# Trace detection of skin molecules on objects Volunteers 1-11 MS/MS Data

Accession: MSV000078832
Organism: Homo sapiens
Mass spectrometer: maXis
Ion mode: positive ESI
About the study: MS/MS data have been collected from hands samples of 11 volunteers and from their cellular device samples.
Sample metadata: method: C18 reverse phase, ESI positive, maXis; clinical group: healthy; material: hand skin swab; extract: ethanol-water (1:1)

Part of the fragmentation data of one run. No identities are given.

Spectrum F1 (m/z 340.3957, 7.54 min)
	340.3942=1000
	296.3071=63
	140.1020=57
	241.8917=47
	296.7044=47
	301.0884=47
	81.0668=46
	279.2571=46
	279.8490=44
	313.1087=43
	83.0848=40
	338.3417=39
	209.0452=38
	300.2849=38
	282.2764=36
	333.0651=36
	225.2376=35
	181.0106=31
	270.1364=12

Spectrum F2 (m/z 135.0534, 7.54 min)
	135.0527=1000
	119.7833=496
	117.7697=338

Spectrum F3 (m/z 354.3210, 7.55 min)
	331.3020=1000
	354.3186=572
	83.0856=457
	352.2256=442
	314.7650=413
	303.3080=348
	333.2924=348
	211.1438=333
	288.9110=326
	97.0476=319
	325.2115=304
	135.0863=297
	145.1060=297
	310.3032=297
	338.3393=290
	313.2912=283
	241.1530=261
	352.2741=261
	211.1988=246
	246.2198=239
	295.2946=239
	313.1686=232
	102.0458=225
	146.9277=203
	337.1537=203
	332.3016=196
	305.2092=188
	321.3160=188

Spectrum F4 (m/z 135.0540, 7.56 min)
	135.0535=1000
	103.9168=138
	117.0952=77
	83.0541=49

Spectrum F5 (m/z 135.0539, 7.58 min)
	135.0541=1000
	119.1140=260
	107.8605=247
	115.9588=225
	104.0893=203
	116.9597=195
	117.9685=177
	101.9315=160
	132.8788=61
	91.0480=56

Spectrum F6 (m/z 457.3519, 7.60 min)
	457.3510=1000
	455.2424=165
	455.3366=152
	352.2148=93
	414.8930=93
	311.2537=91
	455.1743=85
	187.0923=83
	283.2767=83
	288.9180=83
	316.1253=83
	420.7675=81
	410.2271=79
	109.1034=77
	415.3312=77
	364.3606=75
	230.1024=71
	385.1986=69
	362.7170=67
	391.8237=67
	442.3162=67
	327.7044=65
	454.3134=65
	454.9834=61
	440.3274=59
	409.7922=55
	413.2013=55
	352.1252=53

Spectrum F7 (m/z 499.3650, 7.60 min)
	499.3637=1000
	497.3331=355
	496.3231=249
	427.2299=195
	271.1539=175
	497.8185=160
	107.0708=158
	451.3719=152
	199.0908=138
	496.7585=129
	167.0963=126
	381.2856=126
	497.2950=126
	117.0909=120
	143.1054=117
	497.3983=117
	496.2444=115
	496.4034=115
	250.8826=112
	276.1618=106
	374.2272=106
	277.8533=103
	313.2675=103
	261.0325=100
	444.2927=100
	158.9706=92
	360.2101=86
	455.2635=86

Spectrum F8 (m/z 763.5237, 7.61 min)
	763.5198=1000
	760.9576=426
	761.5014=359
	760.4955=332
	710.0831=318
	331.0938=265
	748.6510=238
	102.0680=233
	378.3050=220
	313.3167=215
	669.5262=215
	438.2806=206
	739.2702=202
	738.7850=197
	761.9770=197
	411.2147=179
	432.1606=179
	758.7029=179
	695.4470=175
	670.8185=170
	406.3243=166
	579.8920=166
	694.4717=166
	702.4560=166
	725.4339=166
	714.9991=157
	381.2973=152
	507.2840=152

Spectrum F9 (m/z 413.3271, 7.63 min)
	413.3238=1000
	411.2137=254
	411.3781=251
	411.1703=175
	109.1117=157
	362.1036=154
	403.1800=145
	270.2445=136
	411.2751=127
	334.3188=124
	107.0686=121
	192.9344=121
	368.3675=118
	205.0048=104
	162.1434=101
	206.1968=80
	347.8166=62
	187.0243=50
	329.2832=38

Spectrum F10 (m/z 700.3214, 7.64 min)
	659.2869=1000
	660.2887=728
	294.8542=137
	661.2993=121
	272.1639=113
	537.0399=113
	670.4167=110
	693.3715=106
	321.2307=101
	653.3679=101
	302.2113=99
	659.4108=99
	662.2874=99
	675.5918=99
	675.4126=95
	631.0109=93
	637.3115=93
	581.7565=90
	202.9879=88
	387.2663=84
	661.0516=84
	80.0547=82
	424.8939=80
	430.9128=80
	552.0195=80
	660.4176=80
	337.0226=79
	600.4303=79

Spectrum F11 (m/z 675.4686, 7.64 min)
	675.4625=1000
	672.4315=317
	673.4337=238
	637.3053=225
	672.9384=206
	581.2462=174
	672.2565=141
	525.1724=113
	648.3801=111
	200.9585=107
	641.8082=103
	383.9037=101
	314.2256=98
	582.2610=96
	673.0715=96
	673.9451=90
	526.2176=88
	227.1373=86
	337.0224=84
	364.9248=81
	558.6998=81
	637.3568=81
	167.1478=77
	325.2678=77
	518.7801=77
	257.0568=73
	291.2011=73
	378.3437=73

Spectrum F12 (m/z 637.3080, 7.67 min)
	581.2477=1000
	637.3004=923
	606.3860=612
	635.4006=512
	393.0859=447
	337.0274=435
	559.4231=406
	583.2491=406
	143.1076=376
	606.9053=312
	325.1920=306
	226.9541=271
	254.9751=271
	90.9795=265
	532.1416=265
	633.4399=265
	308.2010=259
	189.1570=253
	582.2977=253
	615.3755=253
	184.8950=241
	334.1947=241
	470.1201=241
	546.3012=241
	454.7875=235
	196.1102=229
	316.2096=229
	482.3157=229

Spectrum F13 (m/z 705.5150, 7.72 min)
	705.5134=1000
	703.2821=98
	672.9354=92
	702.4775=85
	226.9553=80
	221.1344=75
	302.1522=73
	531.5181=71
	432.9088=66
	661.2861=64
	702.9349=64
	415.3301=63
	673.4216=63
	591.4476=60
	701.4066=60
	332.8655=59
	424.2050=59
	573.8438=57
	577.7954=57
	406.3254=56
	573.5818=56
	585.6768=56
	695.4462=54
	703.4331=54
	322.2221=53
	451.3249=53
	533.6432=53
	586.6784=53

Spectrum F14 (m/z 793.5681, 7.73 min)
	408.3434=1000
	793.5593=892
	409.3526=467
	791.3166=107
	724.4156=96
	658.1546=91
	144.0036=86
	676.0719=81
	743.2236=80
	407.3253=78
	628.4000=78
	789.4221=78
	683.0505=74
	791.5302=71
	674.4819=67
	226.9605=66
	288.1577=64
	302.8579=64
	336.3763=64
	393.2142=64
	251.1376=63
	410.3571=63
	673.4781=61
	407.1187=60
	673.4979=58
	302.2076=56
	437.2190=56
	710.7554=56

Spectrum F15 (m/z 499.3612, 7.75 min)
	499.3608=1000
	497.3987=297
	496.3955=226
	158.9639=212
	124.0788=137
	457.3315=132
	455.9545=123
	375.3045=121
	479.2978=121
	226.9517=114
	164.9204=107
	497.3525=105
	308.2954=100
	219.1276=98
	381.2732=96
	407.1585=96
	227.2148=94
	496.3188=91
	95.8755=87
	259.2516=87
	269.3000=87
	326.2759=87
	165.0865=84
	191.1838=84
	494.5348=82
	271.2029=78
	335.2207=71
	423.2998=71

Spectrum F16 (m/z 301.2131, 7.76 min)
	240.2346=1000
	85.0982=980
	268.0058=921
	222.2387=843
	185.8860=666
	258.2343=392

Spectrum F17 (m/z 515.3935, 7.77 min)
	515.3901=1000
	254.1437=89
	395.2159=85
	266.0591=78
	177.1089=75
	467.3254=73
	470.1803=73
	210.1132=67
	507.8365=66
	455.2499=65
	405.1184=63
	226.9540=62
	372.3628=62
	450.2056=62
	507.3457=62
	147.9757=57
	166.1333=57
	475.3090=57
	467.2266=56
	449.2397=54
	341.2450=53
	412.3883=51
	510.9134=51
	513.3529=51
	433.2230=50
	328.3197=48
	346.0934=48

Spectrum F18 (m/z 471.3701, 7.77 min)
	471.3665=1000
	469.3476=175
	423.2794=89
	393.3085=83
	305.2332=81
	449.2229=78
	109.1052=73
	155.9034=73
	320.9237=73
	444.4386=73
	119.0855=68
	226.2086=62
	282.2744=62
	282.3029=62
	327.2179=62
	331.2199=59
	455.3517=57
	366.2513=56
	306.3462=52
	135.0515=51
	453.3126=51
	233.9889=49
	406.3282=49
	447.1849=45
	327.2718=43
	288.9277=40
	398.4092=40
	167.8244=38

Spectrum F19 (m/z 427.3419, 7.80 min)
	427.3389=1000
	425.2805=153
	107.9059=83
	233.9527=83
	263.1413=80
	325.3179=77
	385.9053=75
	385.2462=73
	424.6724=73
	348.3434=70
	226.9520=67
	328.3418=67
	355.3157=67
	389.1039=67
	425.3489=65
	226.9843=63
	161.1319=60
	369.2306=60
	401.7713=58
	143.0721=52
	331.2891=52
	381.3398=48
	287.7630=40
	425.4310=33
	230.0600=32
	363.0768=32

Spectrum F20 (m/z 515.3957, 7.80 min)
	515.3906=1000
	144.0825=187
	233.1625=126
	307.2802=124
	467.2960=124
	249.0869=121
	77.0284=116
	249.1397=109
	133.0897=106
	513.1869=104
	313.3589=101
	219.1692=99
	379.2958=99
	231.1019=93
	217.0660=91
	341.2358=91
	449.2224=88
	239.2390=86
	320.9526=86
	402.8045=86
	428.4926=86
	280.2685=83
	438.2637=83
	468.1692=83
	513.3679=83
	189.1518=81
	235.1315=76
	486.3300=76

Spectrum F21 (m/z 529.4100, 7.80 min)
	529.4086=1000
	527.3554=319
	395.6555=255
	526.8351=245
	496.8159=240
	320.1870=235
	443.2953=235
	496.3299=235
	464.1713=211
	458.8349=201
	488.3716=201
	158.9630=196
	161.1370=196
	527.8383=196
	192.1202=191
	515.3337=191
	212.9947=181
	90.9740=177
	482.4212=177
	232.1250=167
	255.2359=167
	287.9418=167
	310.1632=162
	330.1606=162
	526.3178=152
	526.3882=147
	431.1811=137
	393.2539=132

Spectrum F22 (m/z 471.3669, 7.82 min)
	471.3672=1000
	406.3335=305
	469.3488=196
	407.3355=151
	144.0848=136
	121.0711=127
	365.1335=119
	188.1027=114
	155.0975=107
	401.9505=107
	360.3195=104
	246.1637=102
	237.9209=99
	380.4003=99
	463.3269=99
	395.9956=92
	324.0777=87
	317.2788=84
	437.4603=74
	348.1613=72
	361.3240=72
	432.4331=72
	468.3497=72
	408.8140=69
	382.3306=67
	198.9783=65
	375.2509=65
	469.7754=62

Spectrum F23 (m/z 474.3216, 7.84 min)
	471.3624=1000
	406.3302=758
	472.3728=454
	361.3188=392
	397.3328=309
	360.3243=299
	441.2671=294
	187.0951=268
	137.0934=258
	342.2384=253
	463.8290=242
	407.3362=232
	166.0030=227
	397.3746=212
	157.1903=206
	282.2768=206
	408.3442=191
	409.3295=165
	309.2430=160
	431.3838=150
	471.3267=150
	329.2364=144
	427.2875=139
	177.1199=113
	424.3654=113
	443.3752=108

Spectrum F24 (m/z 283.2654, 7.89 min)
	135.1172=1000
	141.1679=950
	97.0651=933
	93.0686=900
	167.1448=900
	157.1200=883
	155.1815=850
	195.1665=817
	138.9084=767
	153.1279=717
	85.1000=700
	115.0742=700
	136.1191=700
	265.2524=700
	129.0931=683
	111.0793=667
	144.1156=667
	109.1010=650
	227.1967=617
	111.1118=600
	137.1373=600
	84.9625=583
	151.1131=567
	121.1015=550
	185.2087=533
	135.0515=500
	248.2437=467
	266.7699=317

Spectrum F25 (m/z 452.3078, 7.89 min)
	452.3016=1000
	188.1080=169
	155.1022=162
	450.3170=162
	168.1130=152
	91.0744=126
	329.1778=109
	441.3327=104
	450.7584=94
	413.2206=92
	298.2064=89
	310.7444=89
	450.2349=89
	428.3189=87
	348.2054=82
	368.3170=80
	387.2419=80
	414.2805=80
	415.3580=80
	381.2964=77
	382.2912=77
	360.3149=75
	413.2852=65
	301.2019=56
	443.3112=51
	448.0389=46

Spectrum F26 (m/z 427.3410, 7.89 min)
	427.3395=1000
	425.2947=248
	187.1218=166
	354.3372=163
	167.1371=160
	141.0993=156
	364.9392=150
	171.0968=147
	339.2198=143
	275.1276=134
	279.7921=130
	232.2124=121
	277.0939=117
	339.3370=117
	322.7432=114
	158.9652=107
	231.8852=104
	380.2175=101
	416.0027=101
	259.2131=98
	321.3192=98
	97.1004=91
	177.1141=88
	229.2217=85
	387.2380=85
	232.2912=78
	425.3522=78
	425.4301=78

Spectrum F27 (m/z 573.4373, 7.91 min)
	573.4312=1000
	437.2243=151
	191.1726=116
	528.3077=110
	90.9775=108
	465.3235=108
	541.3609=108
	548.3524=104
	512.3478=102
	505.2150=94
	419.2295=92
	278.9176=86
	313.1609=86
	565.8807=86
	177.1219=82
	527.3937=82
	429.2906=75
	546.9654=75
	549.2983=73
	459.3493=71
	565.3935=71
	570.3828=71
	571.2443=71
	571.4048=71
	467.3421=69
	571.3204=67
	406.3177=57
	207.0911=43

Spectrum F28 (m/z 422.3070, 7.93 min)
	355.9868=1000
	418.2332=839
	235.1649=821
	405.3589=804
	420.3170=804
	403.2594=768
	360.1945=732
	420.2083=732
	335.8403=696
	384.3204=696
	187.0023=679
	381.7358=661
	198.1516=643
	310.1875=643
	420.3318=643
	386.7768=625
	387.4224=625
	378.3201=607
	158.9278=589
	239.2388=571
	338.3526=571
	375.2663=571
	376.3101=571
	401.1653=554
	136.1192=536
	348.3172=518
	403.4471=518
	304.1885=411

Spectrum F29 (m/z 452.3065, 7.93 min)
	452.3041=1000
	90.9739=286
	381.3116=251
	450.3211=251
	315.2309=246
	415.3139=240
	235.1680=229
	411.2707=223
	426.8595=223
	383.1788=211
	413.8318=206
	157.1227=200
	384.3438=200
	450.2017=200
	347.1786=177
	382.2995=171
	209.0739=160
	376.3459=154
	226.9482=126
	235.8089=109
	413.3586=69
	418.0950=69
	118.9728=63
	124.8733=34

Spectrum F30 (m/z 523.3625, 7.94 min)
	523.3588=1000
	488.3406=273
	385.1552=263
	386.2685=254
	209.0797=244
	338.1295=230
	521.3432=220
	459.7851=215
	452.3015=187
	487.3170=187
	407.3315=177
	480.3917=177
	140.0667=172
	240.0886=172
	321.1520=172
	420.8894=167
	191.1812=158
	442.3533=158
	507.2341=144
	406.3366=129
	521.1378=129
	441.3567=120
	444.7241=115
	520.9062=110
	520.0668=100
	197.1449=96
	437.7889=96
	455.2502=81

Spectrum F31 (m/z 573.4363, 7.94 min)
	573.4344=1000
	562.7399=227
	438.2343=183
	406.3340=174
	83.0838=146
	437.2280=146
	529.1730=143
	565.8913=137
	559.3387=124
	177.1143=112
	571.3639=112
	265.9555=106
	474.3213=102
	249.1401=99
	570.3938=99
	191.1895=96
	571.4325=96
	345.7385=90
	421.3098=90
	452.2888=90
	271.1441=87
	458.0936=81
	567.0557=78
	301.8930=75
	566.7953=75
	570.2001=68

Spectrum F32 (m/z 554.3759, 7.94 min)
	476.7804=1000
	271.2653=867
	351.0508=867
	125.1690=833
	401.1016=800
	285.2682=750
	483.3824=750
	551.3569=750
	469.3315=717
	499.3590=717
	171.1361=683
	287.0581=650
	425.2256=600
	450.2228=600
	420.8956=583
	487.2336=583
	184.9356=567
	330.2074=567
	552.8617=534
	407.3435=517
	543.3676=517
	327.2001=500
	552.3147=500
	439.2550=467
	552.3708=467
	415.2166=450
	520.2755=450
	344.0505=433

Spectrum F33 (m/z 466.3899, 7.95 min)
	466.3858=1000
	436.3670=109
	226.2118=104
	330.2473=102
	212.2030=96
	403.9668=94
	430.7928=94
	427.2336=88
	464.4626=86
	464.8656=86
	464.3640=82
	311.2534=80
	77.0075=74
	327.2302=70
	380.3810=70
	261.2508=68
	427.1884=68
	437.2441=61
	464.3126=61
	327.8481=55
	353.1819=53
	464.0684=53
	394.2838=51

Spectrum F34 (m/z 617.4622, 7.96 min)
	617.4597=1000
	235.1326=130
	406.3268=86
	327.2182=80
	330.8946=77
	615.4437=75
	583.3721=74
	582.3511=72
	564.4069=69
	609.4207=66
	393.2577=65
	525.3462=60
	360.3273=56
	493.4744=54
	407.3286=52
	441.2540=51
	470.4440=49
	600.4883=47
	251.1282=46
	387.2386=46
	508.3458=45
	552.3569=44
	474.3127=42
	358.2496=41
	559.3389=41
	465.3289=37
	496.8911=37
	310.0020=36

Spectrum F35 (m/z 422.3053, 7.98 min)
	216.9168=1000
	337.1907=750
	322.3047=706
	420.3801=647
	184.8791=588
	185.1686=573
	339.1364=573
	171.0088=544
	201.0798=544
	342.3819=529
	420.2201=500
	353.2308=485
	420.2986=456
	291.1537=382
	323.2266=294
	313.2359=206
	343.2252=103
	402.4337=88

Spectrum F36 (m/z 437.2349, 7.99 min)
	437.2309=1000
	226.9455=244
	233.1049=244
	318.1939=244
	435.3188=222
	435.3585=222
	151.0279=213
	381.2974=213
	421.3839=187
	231.0054=169
	219.2164=156
	301.1958=142
	253.8843=138
	345.2289=120
	296.1877=116
	435.2050=111
	385.4056=102
	327.2366=80
	360.0856=62
	318.7050=27

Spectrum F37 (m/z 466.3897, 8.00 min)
	466.3869=1000
	313.2747=75
	186.0438=56
	381.4140=56
	89.0588=53
	418.3723=53
	135.0530=51
	399.1648=51
	380.3801=45
	309.2885=42
	372.3407=42
	373.3315=41
	274.2384=40
	278.1784=40
	399.9162=39
	464.3004=39
	225.8264=38
	422.2752=37
	217.0399=35
	352.2598=35
	400.2941=35
	289.1516=34
	464.3480=33
	464.3818=31
	459.8243=30
	460.4856=30
	314.2365=29
	464.7634=28

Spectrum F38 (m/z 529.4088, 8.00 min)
	529.4119=1000
	527.3920=513
	459.2444=175
	485.2171=169
	153.0930=140
	263.1674=140
	521.8972=137
	275.9504=127
	526.9802=127
	319.2201=124
	185.0442=121
	381.3092=121
	195.0565=118
	297.1950=118
	482.7494=118
	522.3608=111
	522.8245=102
	527.8892=102
	463.1997=92
	465.3081=89
	525.8804=83
	327.2187=80
	390.9701=76
	527.2222=70
	193.8251=61

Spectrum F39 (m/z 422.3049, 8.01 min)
	422.3007=1000
	415.3673=561
	90.9798=439
	321.3807=439
	374.2928=393
	211.0806=374
	381.2898=374
	420.3112=374
	407.3563=355
	420.3640=355
	353.2534=318
	393.3293=280
	170.0713=271
	384.2236=262
	355.2336=252
	329.1643=234
	353.3880=234
	301.2132=196
	419.3085=196
	384.3133=140
	277.2570=131

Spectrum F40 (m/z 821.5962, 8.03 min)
	821.5947=1000
	819.5535=406
	750.5391=152
	158.9631=90
	226.9435=88
	301.8449=88
	614.3752=88
	434.3505=85
	439.1845=85
	619.3743=85
	735.5071=81
	382.2998=79
	476.2772=79
	675.4533=79
	231.9281=78
	788.5402=78
	360.3345=76
	407.3415=76
	336.9240=74
	393.9011=74
	406.3129=74
	406.3409=74
	676.3984=74
	683.3422=74
	204.1258=72
	240.9247=72
	483.7545=72
	200.9472=70

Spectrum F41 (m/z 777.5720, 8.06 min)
	775.5154=1000
	777.5674=397
	774.7660=127
	774.1018=96
	576.7631=92
	438.2383=90
	335.1480=86
	594.3433=86
	411.3229=83
	437.2396=81
	494.3138=81
	773.7975=81
	349.9001=79
	308.9032=77
	397.2867=77
	367.1808=75
	461.2916=75
	495.3314=75
	528.8448=74
	770.9895=68
	367.3637=66
	420.2652=66
	614.6949=66
	728.6504=66
	226.9541=64
	706.5104=64
	419.2505=62
	433.2770=62

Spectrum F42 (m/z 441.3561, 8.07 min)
	441.3523=1000
	397.8573=85
	254.1475=83
	95.0864=82
	310.3221=78
	389.9195=74
	226.2204=69
	310.2992=69
	399.3145=67
	439.2710=65
	439.3192=65
	321.1408=61
	355.0788=61
	260.8808=59
	324.0056=59
	313.9429=56
	380.8653=54
	309.1721=52
	324.8510=46
	371.1623=41
	348.3315=39
	311.0634=35
	185.1058=30
	381.2885=30
	438.8584=30
	226.9569=28

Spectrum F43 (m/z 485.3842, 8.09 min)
	485.3815=1000
	483.3680=41
	482.2939=25
	243.1770=21
	465.3714=21
	386.0650=20
	415.1638=20
	226.9601=19
	483.3318=19
	299.9264=18
	130.9551=18
	478.4492=18
	352.8939=17
	465.4212=17
	482.2241=17
	289.1645=17
	240.9182=17
	407.0102=17
	133.0804=16
	405.7553=16
	173.1479=15
	300.1606=15
	470.8319=15
	420.8729=14
	480.1605=14
	482.3464=14
	468.2805=13

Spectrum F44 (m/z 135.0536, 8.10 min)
	135.0520=1000
	121.0863=255

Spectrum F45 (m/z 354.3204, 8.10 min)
	354.3193=1000
	331.3011=934
	313.2916=550
	215.7959=411
	171.1646=344
	241.2270=344
	219.1748=324
	117.0714=311
	151.1425=305
	191.1839=292
	313.3163=292
	225.0704=278
	131.0894=271
	192.9451=265
	288.9278=258
	332.3176=258
	97.0444=252
	100.0584=252
	148.0822=252
	338.3399=252
	333.2900=245
	220.9273=238
	205.1953=219
	99.0602=199
	77.0024=192
	331.3430=192
	276.2373=185
	352.1620=179

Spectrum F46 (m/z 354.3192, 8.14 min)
	331.3102=1000
	101.0380=866
	354.3203=744
	310.3074=732
	131.0921=707
	113.0800=598
	352.3459=586
	315.1470=573
	129.0665=525
	313.2849=512
	143.0910=500
	99.0606=476
	269.2454=476
	332.3440=464
	332.3066=451
	349.3099=439
	314.3425=415
	217.8525=402
	313.1729=402
	297.1747=390
	296.2805=378
	225.2084=366
	338.3498=354
	82.9437=317
	118.0724=305
	327.9785=256
	331.3984=232
	282.8454=73

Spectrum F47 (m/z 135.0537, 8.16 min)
	135.0534=1000
	107.1347=116
	124.9846=110
	88.0630=93

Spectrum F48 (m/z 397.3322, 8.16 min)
	397.3301=1000
	219.0369=72
	383.6779=70
	189.0672=58
	154.1184=53
	327.1395=51
	331.8399=51
	327.2330=50
	336.0595=49
	395.2445=49
	337.3186=45
	350.3325=43
	386.3394=42
	260.8045=37
	386.2691=37
	329.2414=36
	226.9516=33
	162.9194=32
	381.2004=32
	333.1563=20

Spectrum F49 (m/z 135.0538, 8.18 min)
	135.0524=1000
	115.9678=118
	117.9621=81
	116.0299=68
	79.9123=52

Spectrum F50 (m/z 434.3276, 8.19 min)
	434.3263=1000
	300.8189=272
	191.0051=268
	389.8412=223
	139.1500=201
	235.1281=201
	384.2225=196
	389.3406=196
	388.3178=183
	305.1706=170
	389.3112=152
	417.2857=112
	295.9782=98
	419.3562=85

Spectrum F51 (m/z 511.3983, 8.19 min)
	511.3963=1000
	509.3214=625
	509.6592=534
	226.9600=271
	508.9686=258
	175.9541=249
	239.9158=240
	464.3206=222
	213.1105=204
	173.1478=190
	182.0876=190
	80.0528=167
	481.3071=163
	491.4303=149
	362.9284=140
	260.8745=127
	508.4168=127
	509.2154=122
	342.2891=118
	508.1523=113
	313.8655=86
	382.3069=63
